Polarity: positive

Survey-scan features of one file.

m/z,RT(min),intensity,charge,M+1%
666.410,15.59,4.7e1,-,-
625.448,15.59,4.5e1,-,-
747.444,15.60,9.7e1,-,-
431.251,15.60,9.1e1,-,-
784.575,15.60,8.8e1,-,-
381.240,15.60,7.5e1,-,-
650.423,15.60,6.3e1,-,-
743.474,15.60,6.2e1,-,-
758.551,15.60,6.2e1,-,-
681.406,15.60,4.9e1,-,-
433.287,15.60,4.5e1,-,-
647.399,15.60,4.4e1,-,-
144.984,15.60,4.4e1,-,-
822.559,15.61,1.2e2,-,-
828.499,15.61,1.1e2,-,-
691.417,15.61,7.4e1,-,-
766.462,15.61,6.3e1,-,-
643.448,15.61,5.4e1,-,-
836.552,15.61,4.9e1,-,-
816.509,15.62,1.5e2,1,60
726.492,15.62,1.1e2,-,-
728.473,15.62,8.1e1,-,-
767.461,15.62,7.0e1,-,-
823.547,15.62,6.5e1,-,-
102.076,15.62,4.6e1,-,-
667.420,15.62,4.0e1,-,-
491.368,15.62,3.8e1,-,-
714.472,15.63,9.7e1,-,-
338.340,15.63,6.9e1,-,-
722.451,15.63,5.8e1,-,-
489.355,15.63,5.4e1,-,-
581.407,15.63,4.7e1,-,-
793.505,15.63,3.6e1,-,-
262.252,15.63,3.5e1,-,-
785.483,15.64,8.9e1,-,-
780.527,15.64,5.8e1,-,-
688.460,15.64,5.4e1,-,-
883.463,15.64,4.2e1,-,-
816.518,15.65,1.5e2,-,-
765.461,15.65,1.1e2,-,-
729.446,15.65,1.1e2,-,-
725.421,15.65,7.8e1,-,-
734.460,15.65,6.8e1,-,-
813.517,15.65,6.1e1,-,-
807.500,15.65,5.4e1,-,-
963.602,15.65,5.3e1,-,-
365.320,15.65,4.6e1,-,-
836.538,15.65,3.7e1,-,-
639.289,15.65,1.1e2,-,-
639.421,15.65,7.3e1,-,-
489.347,15.65,6.4e1,-,-
531.400,15.65,6.0e1,-,-
675.443,15.65,4.9e1,-,-
701.284,15.65,4.3e1,-,-
771.486,15.65,4.0e1,-,-
608.297,15.65,3.5e1,-,-
804.516,15.66,1.1e2,-,-
798.541,15.66,1.1e2,-,-
733.446,15.66,1.0e2,-,-
740.516,15.66,7.2e1,-,-
720.453,15.66,5.8e1,-,-
691.277,15.66,4.8e1,-,-
731.452,15.67,1.7e2,-,-
803.497,15.67,1.5e2,-,-
383.329,15.67,1.0e2,-,-
819.475,15.67,6.8e1,-,-
529.388,15.67,6.6e1,-,-
722.464,15.67,5.2e1,-,-
655.275,15.67,4.5e1,-,-
705.405,15.67,4.4e1,-,-
691.288,15.68,6.3e1,-,-
739.438,15.68,4.7e1,-,-
681.414,15.68,3.7e1,-,-
243.887,15.69,3.9e1,-,-
672.419,15.70,5.7e1,-,-
636.291,15.70,4.8e1,-,-
732.459,15.71,7.1e1,-,-
177.053,15.71,5.7e1,-,-
182.961,15.71,4.3e1,-,-
243.882,15.71,4.1e1,-,-
806.523,15.71,3.8e1,-,-
709.470,15.71,6.9e1,-,-
703.412,15.71,3.9e1,-,-
784.570,15.72,7.8e1,-,-
767.461,15.72,5.3e1,-,-
763.488,15.72,5.3e1,-,-
317.210,15.72,4.5e1,-,-
445.238,15.72,4.3e1,-,-
229.140,15.72,3.9e1,-,-
821.479,15.72,3.6e1,-,-
975.570,15.73,9.2e1,1,48
724.486,15.73,8.1e1,-,-
831.503,15.73,4.2e1,-,-
409.382,15.74,5.0e1,-,-
708.453,15.74,4.3e1,-,-
651.431,15.74,3.8e1,-,-
271.272,15.74,3.6e1,-,-
765.474,15.75,1.0e2,-,-
805.515,15.75,8.4e1,-,-
760.494,15.75,6.4e1,-,-
